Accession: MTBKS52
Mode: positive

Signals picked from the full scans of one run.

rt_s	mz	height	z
813	616.374	2.9e1	-
813	339.271	2.4e1	-
814	302.966	7.4e1	-
814	541.152	6.3e1	-
814	633.368	5.4e1	1
814	540.155	4.7e1	-
814	888.443	2.8e1	-
814	111.526	4.3e1	-
814	270.594	1.8e1	-
814	1022.382	1.6e1	-
815	290.602	5.3e1	-
815	863.426	2.1e1	-
815	987.432	2.0e1	-
815	241.879	1.7e1	-
815	184.986	5.1e1	-
816	115.968	2.4e1	-
816	578.172	2.8e1	-
817	186.973	2.9e1	-
817	113.969	2.0e1	-
818	112.522	3.5e1	-
818	534.264	2.0e1	-
818	491.134	3.2e1	-
818	243.883	2.9e1	-
819	418.227	4.5e1	-
819	111.524	5.0e1	-
820	599.370	3.5e1	-
820	615.368	2.3e1	-
820	158.962	2.0e1	-
821	165.992	1.6e1	-
821	435.230	3.7e1	-
821	493.147	2.9e1	-
822	110.024	2.4e1	-
822	263.231	6.4e1	-
823	277.206	5.4e1	-
823	333.123	2.8e1	-
824	243.880	3.3e1	-
824	550.355	1.5e1	-
824	376.306	3.8e1	-
824	319.287	2.0e1	-
824	100.018	1.7e1	-
824	313.897	1.5e1	-
825	115.969	2.7e1	-
825	545.356	8.0e1	-
825	747.379	5.7e1	-
825	781.308	2.7e1	-
826	563.354	4.6e1	-
826	391.165	2.1e1	2
826	182.966	3.7e1	-
826	781.322	2.1e1	-
827	457.215	4.3e1	-
828	337.258	8.1e1	-
828	691.347	3.0e1	-
829	158.966	1.9e1	-
829	113.966	1.7e1	-
829	505.218	1.5e1	-
829	143.964	5.5e1	-
829	599.379	3.2e1	-
830	141.963	3.1e1	-
830	517.363	2.4e1	-
831	563.364	2.5e1	-
831	223.986	2.3e1	-
831	493.136	1.5e1	-
831	337.264	6.9e1	-
831	143.961	5.2e1	-
831	145.958	2.2e1	-
831	142.992	1.7e1	-
831	245.870	1.6e1	-
832	101.075	2.1e1	-
832	110.025	2.0e1	-
832	435.236	2.5e1	-
833	111.525	5.4e1	-
833	243.881	3.5e1	-
833	284.900	1.5e1	-
834	115.972	3.1e1	-
834	165.991	2.0e1	-
834	241.881	2.4e1	-
835	186.977	3.5e1	-
835	101.515	1.6e1	-
835	145.955	1.9e1	-
836	263.229	3.6e1	-
836	223.990	2.6e1	-
837	141.988	3.5e1	-
838	140.998	4.6e1	-
838	508.314	4.1e1	1
838	112.522	3.2e1	-
838	418.235	2.5e1	-
839	165.988	2.2e1	-
840	615.368	7.2e1	-
840	143.963	5.6e1	-
840	550.358	4.8e1	-
840	141.960	3.1e1	-
840	649.364	2.4e1	-
840	673.368	1.9e1	-
840	311.252	1.7e1	-
840	184.985	7.0e1	-
840	115.970	3.1e1	-
840	383.236	3.0e1	-
841	142.997	2.0e1	-
843	113.020	3.6e1	-
843	110.022	2.3e1	-
843	113.970	1.8e1	-
843	245.874	1.5e1	-
843	145.954	2.9e1	-
843	100.017	2.0e1	-
844	110.025	2.7e1	-
844	264.241	2.6e1	-
844	355.272	6.0e1	-
845	140.997	4.0e1	-
845	245.222	3.4e1	-
846	223.983	2.1e1	-
847	141.986	4.4e1	-
847	101.077	3.0e1	-
847	165.989	1.8e1	-
848	333.136	8.1e1	-
848	616.374	4.0e1	-
848	452.361	3.8e1	-
848	601.389	4.7e1	-
848	309.093	2.7e1	-
848	109.107	2.2e1	-
848	320.250	1.8e1	-
849	332.132	3.9e1	-
849	243.202	3.1e1	-
849	291.104	1.7e1	-
849	284.908	1.7e1	-
850	541.156	8.1e1	-
850	685.083	1.7e1	-
851	537.158	5.1e1	-
851	540.159	5.1e1	-
851	143.962	3.6e1	-
852	467.233	4.7e1	-
852	484.257	2.4e1	-
852	686.429	1.6e1	-
852	110.019	1.5e1	-
852	800.475	1.5e1	-
852	805.299	1.5e1	-
852	815.334	7.1e1	-
852	749.373	6.2e1	-
852	691.358	5.3e1	1
852	765.335	4.6e1	-
852	269.081	4.3e1	-
852	425.265	4.3e1	-
852	253.171	3.0e1	-
852	302.967	2.7e1	-
852	1145.590	2.3e1	-
853	807.330	5.0e1	-
853	668.337	4.7e1	-
853	513.361	4.6e1	-
853	487.314	4.1e1	-
853	766.330	3.9e1	-
853	624.787	3.5e1	-
853	650.371	2.9e1	-
853	770.346	2.7e1	-
853	1009.413	2.6e1	-
853	781.390	2.5e1	-
853	754.454	2.5e1	-
853	1008.436	1.9e1	-
853	676.374	1.7e1	-
853	1146.624	1.6e1	-
853	767.331	7.4e1	-
853	1094.561	6.9e1	-
853	273.075	5.5e1	-
853	1247.526	3.9e1	-
853	1731.746	3.1e1	-
853	867.253	3.0e1	-
853	759.486	2.2e1	-
853	407.260	1.9e1	-
854	538.151	2.9e1	-
854	649.359	6.0e1	-
854	814.344	4.9e1	-
854	386.170	4.0e1	-
854	653.250	2.9e1	2
854	665.357	2.4e1	-
854	627.776	2.3e1	-
854	1246.544	1.7e1	-
855	312.253	7.7e1	-
855	269.171	3.8e1	-
855	514.367	2.3e1	-
855	806.325	7.6e1	-
855	143.962	4.2e1	-
855	335.133	3.5e1	-
855	489.324	2.1e1	-
856	624.284	5.6e1	-
856	352.305	5.5e1	-
856	1252.551	5.0e1	1
856	1095.557	3.9e1	-
856	1217.606	2.5e1	-
856	383.678	1.7e1	-
856	561.300	7.3e1	-
856	352.310	5.7e1	-
856	1195.639	5.1e1	-
856	1732.765	3.8e1	1
856	484.245	3.5e1	-
856	542.173	2.9e1	-
857	1215.611	5.3e1	-
857	769.326	4.7e1	-
857	561.789	3.8e1	-
857	991.471	3.0e1	-
857	616.776	2.6e1	-
857	893.399	7.9e1	-
857	654.381	3.9e1	-
857	896.378	3.7e1	-
857	354.264	2.5e1	-
857	575.360	1.5e1	-
858	582.371	6.0e1	-
858	167.105	5.2e1	-
858	655.360	3.7e1	-
858	343.213	3.0e1	-
858	291.596	2.7e1	-
858	186.978	2.6e1	-
858	291.192	2.4e1	-
858	714.409	1.8e1	-
858	317.199	6.3e1	-
858	597.358	6.0e1	-
858	631.353	3.7e1	-
858	604.401	3.3e1	-
858	381.232	2.2e1	-
859	435.260	2.3e1	-
859	689.352	2.0e1	-
860	537.153	7.2e1	-
860	512.706	2.6e1	-
860	243.883	3.1e1	-
860	141.000	2.9e1	-
860	650.384	2.0e1	-
861	536.160	5.4e1	-
861	948.465	5.1e1	-
861	685.066	2.9e1	-
861	779.770	1.5e1	-
862	538.656	2.3e1	-
862	1503.592	5.0e1	1
862	781.261	3.3e1	-
862	579.157	3.3e1	-
862	493.191	3.2e1	-
862	917.447	3.1e1	-
862	291.101	3.1e1	-
862	613.186	1.8e1	-
863	537.162	7.2e1	-
863	511.702	5.7e1	-
863	780.260	3.5e1	-
863	991.499	3.1e1	-
863	182.965	3.0e1	-
863	780.775	2.6e1	-
863	514.275	2.5e1	-
863	1123.286	2.1e1	-
863	687.070	2.0e1	-
863	619.062	2.0e1	-
863	1010.430	1.7e1	-
863	541.650	1.5e1	-
863	1018.370	3.4e1	-
863	510.202	3.3e1	-
863	1020.387	3.0e1	-
864	270.590	7.4e1	-
864	639.076	4.4e1	-
864	468.423	1.6e1	-
864	468.246	3.6e1	-
864	269.090	3.4e1	-
864	1121.274	2.9e1	-
864	949.466	2.8e1	-
864	809.231	1.8e1	-
865	512.197	6.7e1	-
865	1019.376	6.1e1	-
865	542.158	5.4e1	-
865	639.086	5.3e1	-
865	782.257	3.2e1	-
865	1026.386	2.8e1	-
865	618.370	2.0e1	-
865	543.158	3.2e1	-
865	1009.423	2.4e1	-
865	223.989	2.3e1	-
865	1506.580	2.2e1	-
865	607.145	1.9e1	-
866	989.450	6.4e1	1
866	304.961	3.0e1	-
866	685.076	2.6e1	-
866	617.388	4.3e1	-
866	600.373	3.7e1	-
866	504.204	2.3e1	-
867	1505.604	3.1e1	1
867	417.225	2.9e1	-
867	539.654	2.6e1	-
867	391.192	2.4e1	-
867	578.535	1.7e1	-
867	968.482	5.2e1	-
867	536.162	3.7e1	-
867	781.755	2.7e1	-
867	503.692	2.5e1	-
867	510.197	2.4e1	-
867	272.088	2.4e1	-
868	182.967	3.9e1	-
868	450.227	3.0e1	-
868	1043.329	2.0e1	-
868	292.103	1.8e1	-
869	337.257	2.5e1	-
869	891.415	2.2e1	-
869	503.699	2.0e1	-
869	1507.614	1.7e1	-
869	512.205	5.9e1	-
869	352.306	5.0e1	-
869	512.699	2.8e1	-
870	1019.393	3.6e1	-
870	101.076	2.8e1	-
870	580.171	2.7e1	-
870	241.884	1.6e1	-
870	786.490	1.5e1	-
870	641.074	3.1e1	-
870	291.097	2.2e1	-
870	1026.370	1.9e1	-
870	737.358	1.9e1	-
871	540.664	2.5e1	-
871	731.369	2.5e1	-
871	513.199	2.2e1	-
871	917.454	1.8e1	-
871	705.406	4.7e1	-
871	337.264	2.2e1	-
871	772.450	2.1e1	-
871	509.251	1.9e1	-
871	616.538	1.7e1	-
872	504.418	1.5e1	-
872	633.386	1.8e1	-
872	592.536	1.7e1	-
872	1020.392	1.6e1	-
873	314.268	7.3e1	-
873	968.493	3.9e1	-
873	723.417	3.3e1	1
873	706.404	2.3e1	-
873	732.377	1.9e1	-
873	513.208	1.9e1	-
873	536.481	1.8e1	-
873	513.695	1.5e1	-
873	687.073	2.4e1	-
874	758.450	5.3e1	-
874	1022.383	3.2e1	-
874	503.203	2.4e1	-
874	639.089	3.2e1	-
874	417.224	2.8e1	-
874	527.206	2.2e1	-
874	142.993	1.8e1	-
874	640.081	1.7e1	-
875	638.389	1.9e1	-
875	604.540	1.8e1	-
875	968.474	4.3e1	-
875	399.189	1.8e1	-
875	548.483	1.5e1	-
875	165.988	1.5e1	-
876	540.166	7.5e1	-
876	184.985	6.1e1	-
876	545.164	1.6e1	-
876	542.163	5.5e1	-
876	115.975	1.7e1	-
877	141.960	2.0e1	-
877	468.251	2.6e1	-
877	582.180	1.8e1	-
877	606.552	1.7e1	-
878	969.485	3.5e1	-
878	141.987	3.4e1	-
878	482.449	2.6e1	-
878	468.432	1.5e1	-
879	738.331	6.9e1	-
879	668.303	5.8e1	-
879	536.485	1.8e1	-
879	608.565	1.6e1	-
880	388.120	4.2e1	-
880	312.249	2.3e1	-
880	270.587	1.8e1	-
880	617.379	8.3e1	-
880	600.374	5.4e1	-
880	601.387	4.7e1	-
880	271.085	4.0e1	-
880	625.279	3.1e1	-
880	811.306	2.6e1	-
880	241.881	2.1e1	-
880	873.450	2.1e1	-
880	767.388	1.8e1	-
881	497.279	5.6e1	-
881	383.169	5.3e1	-
881	599.368	5.1e1	-
881	616.364	3.0e1	-
881	813.305	1.5e1	-
881	547.359	3.2e1	-
881	223.991	2.9e1	-
881	633.377	2.6e1	-
881	564.515	2.4e1	-
881	512.206	2.3e1	-
881	552.512	2.2e1	-
881	494.451	2.2e1	-
881	734.410	2.2e1	-
881	115.973	1.9e1	-
882	969.491	4.4e1	-
882	564.503	1.9e1	-
882	184.986	6.2e1	-
882	522.473	1.9e1	-
883	543.165	5.3e1	-
883	486.263	2.3e1	-
883	337.260	2.2e1	-
883	636.596	1.7e1	-
883	967.473	4.2e1	-
883	182.967	4.1e1	-
883	673.378	2.5e1	-
883	534.455	2.3e1	-
883	618.549	2.1e1	-
884	302.968	7.8e1	-
